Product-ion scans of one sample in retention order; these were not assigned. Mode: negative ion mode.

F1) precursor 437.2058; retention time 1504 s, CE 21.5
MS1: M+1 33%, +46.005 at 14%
63.7276 3
65.8127 3
67.8308 3
68.9943 12
70.5180 7
70.5223 14
87.6615 3
108.3107 3
112.9843 100
167.8554 3

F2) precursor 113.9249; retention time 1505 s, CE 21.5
57.0330 2
59.0486 4
68.9943 100
69.9976 82
70.0280 2
94.0480 2
97.9297 7
113.9249 51

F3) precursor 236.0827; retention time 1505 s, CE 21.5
91.9301 27
103.9189 22
107.9247 11
135.9937 10
174.0083 28
176.0244 91
178.0399 100
203.9411 12
204.9400 12
236.0831 30

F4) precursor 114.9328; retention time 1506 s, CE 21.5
58.0279 3
61.9208 3
68.9943 56
71.0124 3
97.9300 16
99.9243 47
114.9327 100

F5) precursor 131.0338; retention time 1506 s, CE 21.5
52.9909 11
85.0644 40
87.0437 100
99.9248 20
113.9250 77
131.0336 41

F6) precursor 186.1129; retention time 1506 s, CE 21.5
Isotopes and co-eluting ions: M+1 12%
121.0642 2
125.0959 70
139.8880 3
142.8970 11
158.8918 17
186.1127 100

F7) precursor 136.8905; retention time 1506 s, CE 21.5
93.0333 27
121.0029 4
136.8905 100

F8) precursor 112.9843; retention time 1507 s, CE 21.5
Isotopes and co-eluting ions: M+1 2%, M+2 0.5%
59.0487 2
68.9943 100
71.0317 1
112.9843 9

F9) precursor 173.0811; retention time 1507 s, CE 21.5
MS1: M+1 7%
59.0123 9
70.9081 10
70.9122 4
79.0413 3
99.9244 4
111.0802 61
127.1118 6
129.0543 4
129.0907 4
173.0810 100

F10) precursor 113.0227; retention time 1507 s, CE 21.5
59.0488 2
68.9942 100

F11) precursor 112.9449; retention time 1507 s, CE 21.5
57.0331 1
59.0487 2
68.9942 100

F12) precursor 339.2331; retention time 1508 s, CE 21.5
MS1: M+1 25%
163.1116 3
339.2330 100

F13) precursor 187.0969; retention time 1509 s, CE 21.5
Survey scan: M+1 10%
99.9244 2
125.0959 50
126.0994 3
142.8971 5
143.0706 2
143.8978 5
158.8921 6
159.8928 7
169.0864 2
187.0969 100

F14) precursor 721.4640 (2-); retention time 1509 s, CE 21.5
152.9947 10
277.2173 76
278.2218 9
279.2330 100
280.2365 9
413.2099 30
415.2255 24
721.4664 10
1163.6980 16
1165.7053 8

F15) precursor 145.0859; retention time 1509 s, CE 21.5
71.0667 10
83.0488 17
99.0802 7
99.9244 7
100.9322 40
101.0593 18
115.9194 100
116.9193 10
116.9270 5
145.0857 16

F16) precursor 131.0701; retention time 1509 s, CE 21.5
85.0643 24
87.0437 100
99.9242 18
113.0233 14
113.9247 54
131.0703 45

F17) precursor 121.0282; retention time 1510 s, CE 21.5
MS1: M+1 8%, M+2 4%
65.6157 2
70.6339 14
94.0282 3
121.0282 100

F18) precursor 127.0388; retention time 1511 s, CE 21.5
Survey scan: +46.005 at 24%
61.6418 26
71.1762 100
71.1802 67
77.7706 25
78.6746 25
83.0486 81
96.1824 25
103.2239 29
127.0386 39

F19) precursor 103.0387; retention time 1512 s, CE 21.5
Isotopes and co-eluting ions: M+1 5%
57.0331 100
59.0124 8
59.0487 25
103.0387 28

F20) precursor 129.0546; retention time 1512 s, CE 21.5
85.0280 100
101.0231 41
111.0434 20
129.0547 30

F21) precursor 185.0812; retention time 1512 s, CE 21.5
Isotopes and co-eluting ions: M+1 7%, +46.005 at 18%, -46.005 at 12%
123.0802 13
125.0957 30
127.8874 9
138.8896 17
140.8986 29
141.0911 100
156.8938 31
178.7890 8
185.0814 72

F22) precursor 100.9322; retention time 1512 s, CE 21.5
64.0723 2
100.9322 100

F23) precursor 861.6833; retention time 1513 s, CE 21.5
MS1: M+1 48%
71.0318 100
71.0362 63
85.9486 26
88.1001 29
110.0586 27
144.8995 29
828.5345 33

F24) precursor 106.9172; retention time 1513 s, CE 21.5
52.7047 22
74.1321 21
81.1242 18
85.8500 21
89.9240 26
97.2633 23
97.2684 52
98.1368 20
106.9172 100

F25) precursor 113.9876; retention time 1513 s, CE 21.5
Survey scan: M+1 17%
57.0330 2
59.0488 3
68.9943 100
69.9976 83
97.9295 7
113.9878 18

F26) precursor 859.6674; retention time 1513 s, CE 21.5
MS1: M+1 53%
189.0001 89
200.8888 83
203.9518 90
259.0042 84
506.7888 96
691.4246 100

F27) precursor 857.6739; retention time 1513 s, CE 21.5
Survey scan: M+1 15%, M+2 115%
265.0966 4
279.2332 37
280.2365 62
281.2392 34
282.2416 9
395.3891 10
396.3941 15
397.3960 16
398.3979 5
857.6741 100

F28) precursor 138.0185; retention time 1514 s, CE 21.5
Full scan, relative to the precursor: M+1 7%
108.0203 8
115.0663 3
138.0185 100

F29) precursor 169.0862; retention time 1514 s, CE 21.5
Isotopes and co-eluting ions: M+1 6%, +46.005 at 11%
52.9879 3
69.9107 32
69.9148 4
71.0488 11
77.0823 3
97.0644 7
123.0804 4
125.0594 7
125.0959 100
169.0860 43

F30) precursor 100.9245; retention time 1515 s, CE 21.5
99.9243 36
100.9246 43
100.9322 100
100.9664 2
101.0228 3

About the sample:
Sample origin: Solanum lycopersicum
MS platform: Thermo Q Exactive Plus Orbitrap
Material: roots
Method: C30 reversed phase, negative mode
Treatment: hypoxia (48 h waterlogging)
Strain: Moneymaker
Extract: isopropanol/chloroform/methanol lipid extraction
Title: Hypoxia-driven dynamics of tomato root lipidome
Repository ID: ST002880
